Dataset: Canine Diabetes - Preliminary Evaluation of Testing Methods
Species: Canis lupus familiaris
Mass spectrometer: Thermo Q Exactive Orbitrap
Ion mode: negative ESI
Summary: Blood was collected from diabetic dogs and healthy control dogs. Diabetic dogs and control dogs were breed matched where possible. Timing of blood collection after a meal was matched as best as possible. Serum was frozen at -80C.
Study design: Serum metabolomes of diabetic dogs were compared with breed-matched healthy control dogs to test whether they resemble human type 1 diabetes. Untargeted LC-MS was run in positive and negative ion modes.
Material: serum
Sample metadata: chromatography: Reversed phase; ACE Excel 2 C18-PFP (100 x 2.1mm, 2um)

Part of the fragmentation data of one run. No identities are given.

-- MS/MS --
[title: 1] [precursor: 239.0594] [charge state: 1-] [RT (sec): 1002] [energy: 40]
#,MZ,Abund
1,74.9903,17.1
2,91.0218,11.7
3,92.0828,13.3
4,93.0013,10.9
5,149.0095,9.4
6,206.9973,5.0
7,223.0290,100.0

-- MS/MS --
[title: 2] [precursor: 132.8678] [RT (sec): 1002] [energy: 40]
#,MZ,Abund
1,65.0139,0.6
2,92.0845,0.6
3,97.9311,0.6
4,132.8679,100.0

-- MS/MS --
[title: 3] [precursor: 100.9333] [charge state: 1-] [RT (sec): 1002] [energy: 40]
#,MZ,Abund
1,83.9303,1.6
2,100.9334,100.0

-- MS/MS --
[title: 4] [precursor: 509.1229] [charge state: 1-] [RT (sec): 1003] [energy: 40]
#,MZ,Abund
1,55.0140,23.9
2,99.9258,100.0
3,177.9032,29.9
4,317.8498,23.0
5,509.1277,45.4

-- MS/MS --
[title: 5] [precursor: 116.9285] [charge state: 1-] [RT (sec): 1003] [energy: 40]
#,MZ,Abund
1,92.0844,2.0
2,99.9258,33.9
3,100.9257,0.9
4,116.9285,100.0

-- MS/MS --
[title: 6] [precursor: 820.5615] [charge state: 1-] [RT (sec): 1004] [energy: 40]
#,MZ,Abund
1,78.9588,17.9
2,92.0835,13.0
3,191.9245,12.4
4,236.8663,12.3
5,279.2321,100.0
6,283.2653,24.8
7,331.8191,14.6
8,512.5238,13.5
9,637.5410,14.3
10,770.5682,16.7

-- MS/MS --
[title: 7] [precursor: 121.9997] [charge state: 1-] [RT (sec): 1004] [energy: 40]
#,MZ,Abund
1,61.9879,100.0
2,77.0427,22.9

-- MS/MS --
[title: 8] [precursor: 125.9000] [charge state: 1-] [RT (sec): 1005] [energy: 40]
#,MZ,Abund
1,87.9561,7.7
2,92.0853,84.9
3,125.9002,100.0

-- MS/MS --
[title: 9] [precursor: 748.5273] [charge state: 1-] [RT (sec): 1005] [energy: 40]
#,MZ,Abund
1,59.3584,21.3
2,65.3894,24.3
3,77.1312,20.4
4,78.9586,100.0
5,94.6367,24.1
6,106.6859,21.5
7,303.2340,82.7

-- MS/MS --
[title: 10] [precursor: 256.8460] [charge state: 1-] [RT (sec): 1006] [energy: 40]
#,MZ,Abund
1,92.0841,11.0
2,99.9260,8.3
3,116.9286,100.0

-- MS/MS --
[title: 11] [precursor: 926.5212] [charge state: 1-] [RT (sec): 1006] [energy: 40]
#,MZ,Abund
1,99.9255,7.4
2,116.9286,100.0

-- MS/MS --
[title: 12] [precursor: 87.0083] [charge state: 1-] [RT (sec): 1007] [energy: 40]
#,MZ,Abund
1,83.0246,9.7
2,87.0082,100.0

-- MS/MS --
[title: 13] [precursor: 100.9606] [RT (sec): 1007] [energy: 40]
#,MZ,Abund
1,83.9304,4.4
2,100.9607,100.0

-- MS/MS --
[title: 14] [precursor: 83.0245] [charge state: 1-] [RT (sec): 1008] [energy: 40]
#,MZ,Abund
1,59.6786,1.3
2,83.0246,100.0

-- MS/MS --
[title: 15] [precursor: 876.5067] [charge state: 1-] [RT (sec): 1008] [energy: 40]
#,MZ,Abund
1,92.0813,17.3
2,92.0875,14.7
3,116.9285,100.0
4,254.1134,3.3
5,327.2333,4.0
6,342.8029,3.1

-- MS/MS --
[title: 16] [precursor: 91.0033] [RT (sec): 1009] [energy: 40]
#,MZ,Abund
1,60.9430,94.1
2,64.4388,74.5
3,65.0139,100.0
4,68.1224,77.3
5,69.7454,86.3
6,75.5560,74.2

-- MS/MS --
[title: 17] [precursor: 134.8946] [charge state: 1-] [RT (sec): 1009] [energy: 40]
#,MZ,Abund
1,99.9258,7.3
2,134.8946,100.0

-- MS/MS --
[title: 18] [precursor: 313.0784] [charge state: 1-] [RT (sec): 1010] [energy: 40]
#,MZ,Abund
1,53.0521,2.4
2,59.9667,4.1
3,74.9901,40.1
4,91.0218,100.0
5,93.0013,45.3
6,107.9667,2.7
7,114.8625,3.2
8,115.9206,3.5
9,195.2400,2.7

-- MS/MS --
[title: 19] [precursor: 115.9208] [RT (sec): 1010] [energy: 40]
#,MZ,Abund
1,89.0143,2.8
2,97.9311,9.0
3,99.9258,100.0

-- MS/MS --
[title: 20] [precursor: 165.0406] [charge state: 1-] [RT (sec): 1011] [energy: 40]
#,MZ,Abund
1,63.9781,2.6
2,66.0094,4.8
3,74.9903,7.4
4,91.0217,3.2
5,93.0013,12.6
6,118.9235,3.0
7,149.0095,100.0
8,165.0409,14.4

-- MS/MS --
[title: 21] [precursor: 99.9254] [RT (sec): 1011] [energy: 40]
#,MZ,Abund
1,83.9300,0.7
2,92.0832,0.9
3,97.9313,8.0
4,99.9258,100.0

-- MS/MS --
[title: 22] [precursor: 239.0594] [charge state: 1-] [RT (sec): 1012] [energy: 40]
#,MZ,Abund
1,74.9903,17.0
2,91.0217,15.4
3,92.0813,8.4
4,92.0874,6.7
5,93.0013,14.4
6,115.9207,3.2
7,116.9286,2.1
8,149.0092,10.3
9,206.9972,2.9
10,223.0291,100.0

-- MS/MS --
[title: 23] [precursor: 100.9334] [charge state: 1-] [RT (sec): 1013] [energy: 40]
#,MZ,Abund
1,83.9303,1.2
2,92.0840,2.4
3,100.9334,100.0

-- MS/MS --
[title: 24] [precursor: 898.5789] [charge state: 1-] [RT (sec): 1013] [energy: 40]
#,MZ,Abund
1,92.0845,14.5
2,112.9857,100.0
3,116.9286,17.8
4,379.8580,13.2
5,484.4677,11.6
6,486.1180,13.2
7,627.8425,13.7
8,645.7093,12.1
9,725.8123,11.5
10,788.7381,11.8

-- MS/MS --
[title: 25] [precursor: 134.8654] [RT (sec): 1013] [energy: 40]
#,MZ,Abund
1,99.9257,16.8
2,134.8657,100.0

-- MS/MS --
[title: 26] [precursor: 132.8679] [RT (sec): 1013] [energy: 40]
#,MZ,Abund
1,97.9308,1.2
2,132.8680,100.0

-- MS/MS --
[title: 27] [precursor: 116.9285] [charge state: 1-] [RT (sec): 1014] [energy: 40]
#,MZ,Abund
1,92.0823,1.7
2,99.9258,35.2
3,100.9257,1.0
4,116.9286,100.0

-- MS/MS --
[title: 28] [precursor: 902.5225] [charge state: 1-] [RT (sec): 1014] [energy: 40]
#,MZ,Abund
1,92.0814,5.9
2,92.0875,4.5
3,99.9258,5.6
4,116.9286,100.0

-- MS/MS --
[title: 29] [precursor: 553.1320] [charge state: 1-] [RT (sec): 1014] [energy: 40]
#,MZ,Abund
1,99.9257,16.3
2,108.9710,15.6
3,116.9286,100.0
4,131.8552,15.4
5,162.9031,14.8
6,553.1252,19.8

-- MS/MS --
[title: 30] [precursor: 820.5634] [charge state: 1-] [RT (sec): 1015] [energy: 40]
#,MZ,Abund
1,78.9585,15.3
2,92.0859,41.1
3,107.1483,8.8
4,279.2320,100.0
5,283.2629,17.3
6,361.0808,10.7
7,362.9650,10.7
8,414.0544,10.4
9,484.5083,10.9
10,559.6280,12.6

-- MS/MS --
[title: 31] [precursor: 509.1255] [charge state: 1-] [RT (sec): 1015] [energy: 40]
#,MZ,Abund
1,99.9258,100.0
2,202.8587,37.0
3,316.6919,26.0
4,474.5107,26.9
5,509.1236,96.6

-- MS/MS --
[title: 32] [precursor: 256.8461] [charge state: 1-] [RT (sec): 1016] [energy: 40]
#,MZ,Abund
1,92.0840,9.1
2,99.9257,7.7
3,116.9287,100.0

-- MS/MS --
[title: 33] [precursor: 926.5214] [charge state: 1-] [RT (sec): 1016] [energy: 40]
#,MZ,Abund
1,92.0836,2.5
2,99.9258,7.1
3,116.9285,100.0

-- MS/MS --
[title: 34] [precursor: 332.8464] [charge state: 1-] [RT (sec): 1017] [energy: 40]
#,MZ,Abund
1,58.0206,20.0
2,82.0155,21.9
3,98.1134,18.2
4,99.9258,100.0
5,116.9287,79.0
6,174.8646,50.9
7,189.8517,22.0

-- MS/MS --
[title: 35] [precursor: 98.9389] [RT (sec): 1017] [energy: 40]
#,MZ,Abund
1,71.0333,1.4
2,78.9585,1.6
3,92.0844,2.6
4,98.9389,100.0

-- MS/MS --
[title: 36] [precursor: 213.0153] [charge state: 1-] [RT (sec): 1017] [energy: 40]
#,MZ,Abund
1,68.9950,6.5
2,80.0139,7.8
3,92.0816,7.9
4,92.0862,5.8
5,100.9334,20.7
6,115.9211,12.1
7,118.9242,100.0
8,168.9885,5.4
9,197.9920,63.2
10,213.0161,21.9

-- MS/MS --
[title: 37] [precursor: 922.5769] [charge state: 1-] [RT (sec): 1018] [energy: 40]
#,MZ,Abund
1,89.9075,6.3
2,92.0845,7.2
3,96.8672,6.7
4,112.9855,78.5
5,116.9285,100.0
6,314.3662,6.9

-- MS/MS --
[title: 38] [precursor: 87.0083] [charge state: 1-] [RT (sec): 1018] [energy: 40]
#,MZ,Abund
1,69.0794,10.6
2,87.0084,100.0

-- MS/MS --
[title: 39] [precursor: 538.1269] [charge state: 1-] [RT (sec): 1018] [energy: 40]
#,MZ,Abund
1,92.0855,22.4
2,99.9257,100.0
3,118.9242,24.6
4,327.9073,22.7

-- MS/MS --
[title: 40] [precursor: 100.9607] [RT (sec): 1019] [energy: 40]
#,MZ,Abund
1,83.9304,4.4
2,100.9608,100.0

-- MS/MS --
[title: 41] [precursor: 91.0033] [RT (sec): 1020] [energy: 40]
#,MZ,Abund
1,58.9569,70.9
2,60.3690,77.0
3,65.0139,100.0

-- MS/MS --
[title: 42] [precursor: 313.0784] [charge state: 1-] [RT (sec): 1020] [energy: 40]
#,MZ,Abund
1,59.9666,3.4
2,74.9903,40.6
3,91.0217,100.0
4,93.0013,36.6
5,100.9242,2.6
6,129.1734,2.7
7,161.1263,2.8
8,213.1392,2.8
9,233.1796,2.5
10,306.7297,2.5

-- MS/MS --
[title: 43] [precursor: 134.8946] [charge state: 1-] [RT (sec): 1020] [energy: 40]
#,MZ,Abund
1,99.9257,7.2
2,134.8946,100.0

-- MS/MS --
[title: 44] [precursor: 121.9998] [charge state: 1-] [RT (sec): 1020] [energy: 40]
#,MZ,Abund
1,61.9878,89.1
2,64.0253,9.4
3,92.0860,100.0

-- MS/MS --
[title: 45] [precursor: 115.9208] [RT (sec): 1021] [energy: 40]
#,MZ,Abund
1,64.0061,4.2
2,65.0139,29.0
3,89.0142,100.0
4,90.0094,9.5

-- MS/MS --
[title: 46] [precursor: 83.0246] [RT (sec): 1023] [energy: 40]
#,MZ,Abund
1,68.0011,3.8
2,83.0246,100.0

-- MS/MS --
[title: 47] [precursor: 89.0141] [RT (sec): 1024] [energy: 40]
#,MZ,Abund
1,62.0030,15.1
2,89.0142,100.0

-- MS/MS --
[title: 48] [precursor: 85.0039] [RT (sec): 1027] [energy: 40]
#,MZ,Abund
1,57.9927,8.1
2,78.9043,1.2
3,85.0039,100.0

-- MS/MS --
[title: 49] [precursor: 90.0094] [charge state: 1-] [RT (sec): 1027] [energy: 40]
#,MZ,Abund
1,62.0030,4.1
2,90.0094,100.0

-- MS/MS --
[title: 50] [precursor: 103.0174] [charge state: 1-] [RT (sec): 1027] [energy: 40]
#,MZ,Abund
1,50.0029,25.1
2,59.0131,9.2
3,64.0060,5.0
4,74.0030,2.3
5,75.0108,1.4
6,76.0061,65.1
7,77.0143,1.3
8,88.0064,12.4
9,103.0175,100.0

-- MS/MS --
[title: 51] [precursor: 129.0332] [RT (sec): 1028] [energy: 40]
#,MZ,Abund
1,50.0029,11.2
2,64.0063,12.0
3,65.0138,32.7
4,74.0031,21.5
5,89.0144,41.7
6,90.0098,12.6
7,102.0101,23.1
8,102.0222,71.9
9,103.0178,20.2
10,129.0332,100.0

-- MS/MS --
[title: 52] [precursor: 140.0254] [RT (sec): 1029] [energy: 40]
#,MZ,Abund
1,64.0062,13.3
2,64.0187,4.1
3,65.0139,6.3
4,86.0037,4.2
5,89.0145,29.8
6,92.0824,4.7
7,99.9259,4.8
8,113.0146,67.5
9,114.0097,40.5
10,140.0255,100.0

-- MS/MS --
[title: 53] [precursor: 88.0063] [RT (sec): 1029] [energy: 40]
#,MZ,Abund
1,50.0027,0.7
2,62.0030,4.8
3,65.9978,1.4
4,88.0064,100.0

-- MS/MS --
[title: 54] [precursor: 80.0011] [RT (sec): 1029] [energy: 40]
#,MZ,Abund
1,50.0027,2.8
2,64.0061,39.1
3,65.0092,2.4
4,77.0140,9.9
5,80.0012,100.0

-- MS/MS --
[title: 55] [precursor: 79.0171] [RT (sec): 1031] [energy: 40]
#,MZ,Abund
1,50.0028,8.5
2,64.0061,100.0
3,65.9982,2.1
4,77.0141,29.0
5,79.0171,38.2

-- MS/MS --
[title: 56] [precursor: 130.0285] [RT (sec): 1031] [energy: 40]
#,MZ,Abund
1,64.0063,9.3
2,65.0139,100.0
3,65.9981,7.5
4,88.0061,8.1
5,89.0141,70.6
6,90.0095,11.6
7,92.0859,10.3
8,103.0176,61.5
9,103.0300,11.4
10,130.0288,24.5

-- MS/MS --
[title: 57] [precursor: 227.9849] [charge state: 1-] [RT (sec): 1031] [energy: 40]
#,MZ,Abund
1,79.5763,67.8
2,83.4015,58.9
3,113.9924,100.0
4,161.9937,93.5
5,179.9847,70.6
6,190.6098,56.2

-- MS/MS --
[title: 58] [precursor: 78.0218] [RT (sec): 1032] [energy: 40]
#,MZ,Abund
1,50.8112,56.9
2,59.9847,62.5
3,64.0059,100.0

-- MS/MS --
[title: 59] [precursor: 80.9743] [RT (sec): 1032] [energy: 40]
#,MZ,Abund
1,65.5835,100.0

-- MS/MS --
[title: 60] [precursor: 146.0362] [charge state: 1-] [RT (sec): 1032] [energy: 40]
#,MZ,Abund
1,52.7506,91.4
2,62.8040,99.2
3,94.6607,94.4
4,136.5721,100.0
5,141.0988,97.0

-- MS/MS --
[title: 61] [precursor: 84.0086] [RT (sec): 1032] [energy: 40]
#,MZ,Abund
1,74.9991,58.0
2,84.0090,100.0

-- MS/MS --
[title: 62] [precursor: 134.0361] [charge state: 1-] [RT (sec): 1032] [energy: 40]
#,MZ,Abund
1,65.0139,100.0
2,134.0369,33.0

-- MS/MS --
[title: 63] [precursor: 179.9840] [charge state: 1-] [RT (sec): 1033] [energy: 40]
#,MZ,Abund
1,57.4343,96.5
2,76.7580,80.2
3,139.2127,98.4
4,167.7107,100.0

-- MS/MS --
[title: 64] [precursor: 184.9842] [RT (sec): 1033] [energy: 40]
#,MZ,Abund
1,56.0788,8.0
2,92.0864,9.0
3,118.9928,100.0
4,150.1182,8.3
5,164.9710,7.5
6,183.1905,7.4
7,184.9840,15.5

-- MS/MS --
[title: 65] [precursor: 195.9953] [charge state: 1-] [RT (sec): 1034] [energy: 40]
#,MZ,Abund
1,92.0839,100.0
2,95.5262,52.6
3,102.7691,50.8
4,116.6035,50.4
5,150.7738,59.1

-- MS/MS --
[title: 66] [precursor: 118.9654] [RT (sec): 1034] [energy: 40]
#,MZ,Abund
1,53.9367,4.3
2,65.0141,10.7
3,72.9721,25.2
4,91.0296,7.0
5,92.0138,9.9
6,92.0254,8.2
7,118.9658,100.0

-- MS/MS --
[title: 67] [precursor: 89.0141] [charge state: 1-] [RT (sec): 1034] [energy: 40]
#,MZ,Abund
1,62.0030,12.0
2,72.9670,0.5
3,77.9979,0.6
4,89.0142,100.0

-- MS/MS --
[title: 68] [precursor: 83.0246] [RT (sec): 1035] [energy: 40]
#,MZ,Abund
1,53.5026,4.0
2,75.6208,3.9
3,83.0247,100.0

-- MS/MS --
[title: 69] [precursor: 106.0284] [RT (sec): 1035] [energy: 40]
#,MZ,Abund
1,65.0139,47.1
2,65.9980,100.0
3,77.0141,35.5
4,79.0298,94.8
5,87.9248,45.4

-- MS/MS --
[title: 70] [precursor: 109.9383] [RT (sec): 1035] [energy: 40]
#,MZ,Abund
1,53.0290,16.1
2,58.0291,81.1
3,82.0295,23.7
4,83.0247,87.6
5,109.9385,100.0

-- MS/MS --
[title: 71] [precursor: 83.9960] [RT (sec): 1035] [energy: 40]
#,MZ,Abund
1,52.6991,42.3
2,55.6535,44.6
3,56.5744,44.6
4,73.3129,45.8
5,83.9963,100.0

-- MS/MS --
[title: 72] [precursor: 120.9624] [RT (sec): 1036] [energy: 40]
#,MZ,Abund
1,74.9692,16.2
2,93.0206,43.7
3,120.9625,100.0

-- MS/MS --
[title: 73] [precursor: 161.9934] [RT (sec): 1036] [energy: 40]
#,MZ,Abund
1,70.2441,43.2
2,90.2782,41.3
3,92.0846,58.2
4,98.0462,39.1
5,98.2630,46.1
6,100.7784,46.6
7,110.7943,43.4
8,140.3383,42.7
9,140.4397,42.9
10,161.9937,100.0

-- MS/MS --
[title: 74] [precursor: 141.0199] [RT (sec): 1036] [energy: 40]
#,MZ,Abund
1,60.2901,19.7
2,92.2990,17.0
3,99.9259,20.1
4,114.0096,30.7
5,124.8148,17.8
6,141.0200,100.0

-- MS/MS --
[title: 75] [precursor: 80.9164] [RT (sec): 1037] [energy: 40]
#,MZ,Abund
1,57.1441,1.2
2,69.3335,1.2
3,80.9164,100.0

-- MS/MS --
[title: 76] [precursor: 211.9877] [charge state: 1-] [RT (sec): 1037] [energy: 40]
#,MZ,Abund
1,51.8524,91.3
2,91.1326,100.0
3,92.0848,84.1
4,114.9027,77.6
5,116.0882,79.2
6,117.7683,90.6
7,129.3789,88.1

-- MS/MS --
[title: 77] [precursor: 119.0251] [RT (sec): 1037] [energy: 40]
#,MZ,Abund
1,65.8824,8.2
2,72.9720,100.0
3,93.0206,11.6
4,94.0121,7.8
5,119.0248,8.7

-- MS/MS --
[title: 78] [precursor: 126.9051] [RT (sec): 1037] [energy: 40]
#,MZ,Abund
1,56.2928,4.5
2,66.4939,4.4
3,76.7038,5.4
4,92.9254,4.9
5,99.9255,9.0
6,126.9052,100.0

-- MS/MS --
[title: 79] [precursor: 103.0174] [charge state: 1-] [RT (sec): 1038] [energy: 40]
#,MZ,Abund
1,50.0028,49.3
2,59.0133,21.0
3,64.8956,11.1
4,69.8887,11.1
5,76.0062,66.4
6,101.0200,10.1
7,103.0176,100.0

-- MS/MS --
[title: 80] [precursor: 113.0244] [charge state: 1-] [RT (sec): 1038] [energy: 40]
#,MZ,Abund
1,62.8918,40.7
2,68.9952,69.7
3,77.9570,40.6
4,84.8671,41.8
5,85.0093,47.3
6,86.0030,100.0
7,113.0244,82.3

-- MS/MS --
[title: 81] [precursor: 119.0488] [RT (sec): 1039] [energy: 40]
#,MZ,Abund
1,60.0426,14.0
2,72.9722,100.0
3,92.0140,18.3
4,93.0205,22.5

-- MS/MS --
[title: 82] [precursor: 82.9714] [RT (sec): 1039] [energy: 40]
#,MZ,Abund
1,63.2768,96.8
2,64.6720,93.1
3,73.5006,100.0

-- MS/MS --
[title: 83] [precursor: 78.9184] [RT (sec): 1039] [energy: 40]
#,MZ,Abund
1,64.0061,12.4
2,72.9617,1.1
3,76.1506,1.2
4,77.0140,1.4
5,78.9185,100.0

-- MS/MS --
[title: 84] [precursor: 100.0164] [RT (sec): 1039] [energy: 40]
#,MZ,Abund
1,63.9767,69.5
2,92.0841,82.9
3,100.0168,100.0

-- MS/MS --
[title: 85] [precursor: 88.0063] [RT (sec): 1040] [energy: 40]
#,MZ,Abund
1,56.5764,3.9
2,65.8596,3.8
3,88.0064,100.0

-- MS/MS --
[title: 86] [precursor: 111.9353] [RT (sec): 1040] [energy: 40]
#,MZ,Abund
1,51.8267,46.1
2,57.0676,39.3
3,73.5415,40.9
4,111.9360,100.0

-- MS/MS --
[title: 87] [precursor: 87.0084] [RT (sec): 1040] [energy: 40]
#,MZ,Abund
1,61.1079,26.7
2,64.2413,31.5
3,87.0083,100.0

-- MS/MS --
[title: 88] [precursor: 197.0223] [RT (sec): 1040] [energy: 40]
#,MZ,Abund
1,54.2492,77.0
2,58.4645,73.9
3,73.5528,84.3
4,74.3509,80.1
5,107.9922,100.0
6,113.7687,78.1
7,118.5945,76.0

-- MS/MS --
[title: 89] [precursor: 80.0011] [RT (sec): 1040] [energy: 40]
#,MZ,Abund
1,64.0060,14.4
2,80.0013,100.0

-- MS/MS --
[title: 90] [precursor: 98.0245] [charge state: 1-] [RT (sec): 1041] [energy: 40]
#,MZ,Abund
1,61.8348,20.4
2,77.6111,20.5
3,96.4877,18.8
4,98.0245,100.0

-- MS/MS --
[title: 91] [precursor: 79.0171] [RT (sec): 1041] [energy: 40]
#,MZ,Abund
1,64.0061,100.0
2,77.0147,16.2
3,79.0171,79.9

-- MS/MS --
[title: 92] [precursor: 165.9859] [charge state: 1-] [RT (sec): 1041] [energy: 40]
#,MZ,Abund
1,56.5038,89.3
2,57.7231,100.0
3,57.7575,92.4

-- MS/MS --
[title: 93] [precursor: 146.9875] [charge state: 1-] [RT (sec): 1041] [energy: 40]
#,MZ,Abund
1,57.0132,82.7
2,92.0848,100.0
3,146.9879,88.0

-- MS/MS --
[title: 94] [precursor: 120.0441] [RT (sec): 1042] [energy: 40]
#,MZ,Abund
1,74.9691,35.7
2,93.0205,100.0

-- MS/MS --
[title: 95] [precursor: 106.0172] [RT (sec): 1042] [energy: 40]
#,MZ,Abund
1,58.4683,38.6
2,83.2410,44.8
3,92.0847,100.0

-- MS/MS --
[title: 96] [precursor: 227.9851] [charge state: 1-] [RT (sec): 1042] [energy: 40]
#,MZ,Abund
1,69.9204,21.1
2,85.9966,28.7
3,92.0828,34.2
4,113.9927,100.0
5,161.9938,51.1
6,179.9835,37.3
7,207.9796,34.5
8,227.9852,28.4

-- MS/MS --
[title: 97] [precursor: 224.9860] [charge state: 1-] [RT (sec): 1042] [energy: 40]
#,MZ,Abund
1,51.7406,95.2
2,53.1701,88.7
3,56.0342,92.4
4,58.3113,87.7
5,80.9304,100.0
6,82.4539,85.3
7,87.0696,91.4
8,92.1729,89.0
9,102.5004,93.5
10,104.2614,84.1

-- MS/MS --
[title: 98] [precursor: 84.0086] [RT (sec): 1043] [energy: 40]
#,MZ,Abund
1,79.7749,100.0

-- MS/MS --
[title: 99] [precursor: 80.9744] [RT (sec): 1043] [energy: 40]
#,MZ,Abund
1,51.0903,86.3
2,52.1499,98.6
3,57.3552,85.2
4,68.7515,100.0

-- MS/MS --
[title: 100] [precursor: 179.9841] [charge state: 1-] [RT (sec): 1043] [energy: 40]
#,MZ,Abund
1,58.9938,16.3
2,62.8938,16.8
3,83.0452,17.3
4,92.0829,100.0
